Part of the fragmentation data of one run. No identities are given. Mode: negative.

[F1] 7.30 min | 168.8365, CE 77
         m/z          int
     97.1306            5
    168.8365          999

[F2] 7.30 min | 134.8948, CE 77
         m/z          int
     99.9259          110
    134.8944          999

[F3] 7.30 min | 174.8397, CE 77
         m/z          int
     42.0198          999
     91.9518          901

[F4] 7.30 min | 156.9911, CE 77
         m/z          int
     59.0140          999
    112.9229          130

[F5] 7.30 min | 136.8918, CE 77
         m/z          int
     99.9260          159
    136.8916          999

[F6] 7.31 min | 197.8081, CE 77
         m/z          int
     61.9884           52
    160.8424          369
    162.8394          999
    197.8082          605

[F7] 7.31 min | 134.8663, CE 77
         m/z          int
     99.9259           33
    134.8657          999

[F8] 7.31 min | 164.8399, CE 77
         m/z          int
     48.1273           10
    115.0918            8
    164.8383          999

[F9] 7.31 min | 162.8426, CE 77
         m/z          int
     93.1183            5
    100.8568            5
    162.8403          999

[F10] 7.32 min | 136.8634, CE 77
         m/z          int
     99.9261           32
    136.8631          999

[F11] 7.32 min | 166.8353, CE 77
         m/z          int
     76.9702           17
    126.0813           16
    148.9739           26
    166.8358          999

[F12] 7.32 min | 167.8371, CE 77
         m/z          int
    132.8682          999
    154.1527           26
    157.8967           26
    167.8370          146

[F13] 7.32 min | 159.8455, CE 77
         m/z          int
     58.0297           75
     61.9885           88
     68.7148           46
     72.7999           55
    159.8454          999

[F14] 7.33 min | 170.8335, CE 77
         m/z          int
     78.8795            6
    138.1480            6
    170.8336          999

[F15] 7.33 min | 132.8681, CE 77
         m/z          int
    132.8335            5
    132.8424            7
    132.8471            8
    132.8681          999
    132.8883            8
    132.9008           12
    132.9110            5

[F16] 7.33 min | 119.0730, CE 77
         m/z          int
     72.0643           12
     76.9702           18
     89.0349            8
    119.0731          999

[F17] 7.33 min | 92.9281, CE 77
         m/z          int
     49.8658           55
     52.1036           55
     57.1891           56
     64.3982           76
     64.6623           51
     68.8448           49
     74.0031           50
     92.9282          999

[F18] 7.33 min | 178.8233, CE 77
         m/z          int
     40.8348          134
     62.8701          157
     62.9443          126
     70.5260          138
     71.6586          138
     75.5708          132
    103.1928          136
    158.7877          152
    178.8241          999

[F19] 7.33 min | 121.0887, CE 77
         m/z          int
     43.9995           29
     85.0248           25
    121.0888          999

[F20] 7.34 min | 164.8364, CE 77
         m/z          int
     50.0233            6
    124.1416            7
    164.8386          999

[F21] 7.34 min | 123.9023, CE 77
         m/z          int
     46.4944           14
     50.2264           11
     51.8905           13
     72.1914           15
    119.5935           12
    123.9023          999

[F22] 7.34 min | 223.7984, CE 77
         m/z          int
    123.9023          999
    125.8999          947
    223.7987          236

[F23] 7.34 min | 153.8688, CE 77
         m/z          int
     41.7060           50
     46.1166           50
     47.5993           62
     47.9995          884
     56.0431           52
    114.2110           54
    153.8687          999

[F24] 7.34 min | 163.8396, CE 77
         m/z          int
     44.4564           78
    163.8397          999

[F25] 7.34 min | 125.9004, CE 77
         m/z          int
     43.0661           16
     80.5370           19
     95.9446           15
    112.3764           16
    125.9000          999

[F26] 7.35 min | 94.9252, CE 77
         m/z          int
     76.9704          261
     80.8673           74
     94.9252          999

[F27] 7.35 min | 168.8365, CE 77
         m/z          int
     82.9241            9
    168.8365          999

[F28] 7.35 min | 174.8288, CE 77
         m/z          int
     76.0177            9
    174.8287          999

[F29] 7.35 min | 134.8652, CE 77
         m/z          int
     99.9261           31
    134.8657          999

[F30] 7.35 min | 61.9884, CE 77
         m/z          int
     45.9936           77
     61.9885          999

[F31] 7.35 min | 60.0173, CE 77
         m/z          int
     60.0173          999

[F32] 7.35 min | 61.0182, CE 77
         m/z          int
     61.0182          999

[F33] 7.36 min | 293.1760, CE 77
         m/z          int
     64.9686           35
     71.0142           72
    143.1759           42
    192.1161           69
    220.1471          543
    221.1551          999
    221.1826           49
    236.1062          618
    274.8824          173

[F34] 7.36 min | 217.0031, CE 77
         m/z          int
     59.0139          999
     79.8853           36
    174.9931          220
    217.0036           69

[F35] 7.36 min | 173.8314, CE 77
         m/z          int
     61.0331           37
    136.8638           87
    155.9481           60
    173.8315          999

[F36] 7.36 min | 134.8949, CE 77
         m/z          int
     99.9260           96
    134.8945          999

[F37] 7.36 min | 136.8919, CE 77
         m/z          int
     99.9259          150
    136.8916          999

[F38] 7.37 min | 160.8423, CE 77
         m/z          int
    116.9287            8
    160.8425          999

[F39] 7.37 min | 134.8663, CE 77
         m/z          int
     99.9260           31
    134.8656          999

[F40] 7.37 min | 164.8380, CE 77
         m/z          int
     71.2929           10
     84.7186           10
     89.9417           11
     95.2911           11
    164.8383          999

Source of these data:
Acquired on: Thermo Orbitrap Exploris 240
Run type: pooled QC
Run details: material: Bacterial cells
Dataset: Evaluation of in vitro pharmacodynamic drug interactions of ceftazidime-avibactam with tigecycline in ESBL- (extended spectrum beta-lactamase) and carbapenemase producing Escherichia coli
